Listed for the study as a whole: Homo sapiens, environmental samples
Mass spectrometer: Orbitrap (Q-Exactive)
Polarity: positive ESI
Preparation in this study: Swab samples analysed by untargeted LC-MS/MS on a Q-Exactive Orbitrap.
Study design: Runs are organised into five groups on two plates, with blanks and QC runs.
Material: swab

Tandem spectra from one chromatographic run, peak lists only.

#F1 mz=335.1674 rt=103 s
[
303.141;100%
304.145;18%
335.167;85%
]

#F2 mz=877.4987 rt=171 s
[
225.163;1%
877.497;100%
]

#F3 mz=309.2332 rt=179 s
[
81.070;69%
85.065;56%
93.070;57%
95.086;68%
99.044;91%
99.081;96%
105.034;71%
107.086;96%
109.065;66%
117.091;100%
119.086;55%
121.101;66%
123.081;68%
125.096;75%
127.112;55%
133.101;50%
137.132;92%
171.117;48%
]

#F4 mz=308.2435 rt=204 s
[
81.070;96%
93.070;64%
95.086;100%
99.045;85%
107.086;89%
109.065;76%
119.086;62%
121.101;74%
123.081;99%
125.096;80%
127.112;62%
135.080;60%
163.114;66%
205.122;60%
265.191;97%
286.132;89%
290.211;66%
291.200;77%
]

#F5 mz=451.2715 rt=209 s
[
81.071;8%
86.061;6%
87.045;6%
89.060;11%
95.050;5%
95.086;6%
99.045;7%
107.086;7%
109.065;6%
125.096;6%
133.086;6%
137.060;6%
137.133;8%
152.143;7%
185.165;6%
242.187;7%
393.225;8%
451.271;100%
]

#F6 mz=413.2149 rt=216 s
[
81.070;8%
83.086;15%
87.045;7%
89.060;15%
93.070;8%
95.086;10%
97.066;7%
99.045;11%
101.060;10%
107.086;11%
109.065;7%
109.102;6%
125.096;13%
133.086;9%
137.132;15%
209.120;8%
351.217;13%
413.215;100%
]

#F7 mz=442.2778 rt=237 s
[
81.071;14%
83.050;10%
83.086;14%
89.060;16%
93.070;10%
95.050;8%
95.086;12%
97.065;7%
99.045;12%
107.086;11%
109.101;7%
111.081;7%
121.101;8%
123.081;8%
123.117;9%
125.096;15%
133.086;9%
442.278;100%
]

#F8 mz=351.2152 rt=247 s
[
81.070;7%
83.086;5%
89.060;5%
93.070;6%
95.086;9%
99.045;6%
101.060;5%
107.086;7%
109.101;7%
111.081;5%
121.101;5%
123.081;7%
123.117;7%
125.096;7%
157.122;4%
170.118;6%
333.211;6%
351.214;100%
]

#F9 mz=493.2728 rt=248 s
[
81.070;6%
83.050;3%
83.086;5%
89.060;6%
93.070;3%
95.050;3%
95.086;4%
99.045;4%
107.086;5%
109.065;4%
121.101;4%
123.081;4%
123.117;3%
125.096;6%
149.096;3%
152.143;6%
227.131;3%
493.276;100%
]

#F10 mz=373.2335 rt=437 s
[
90.977;62%
327.227;100%
328.230;24%
329.249;4%
373.236;33%
]
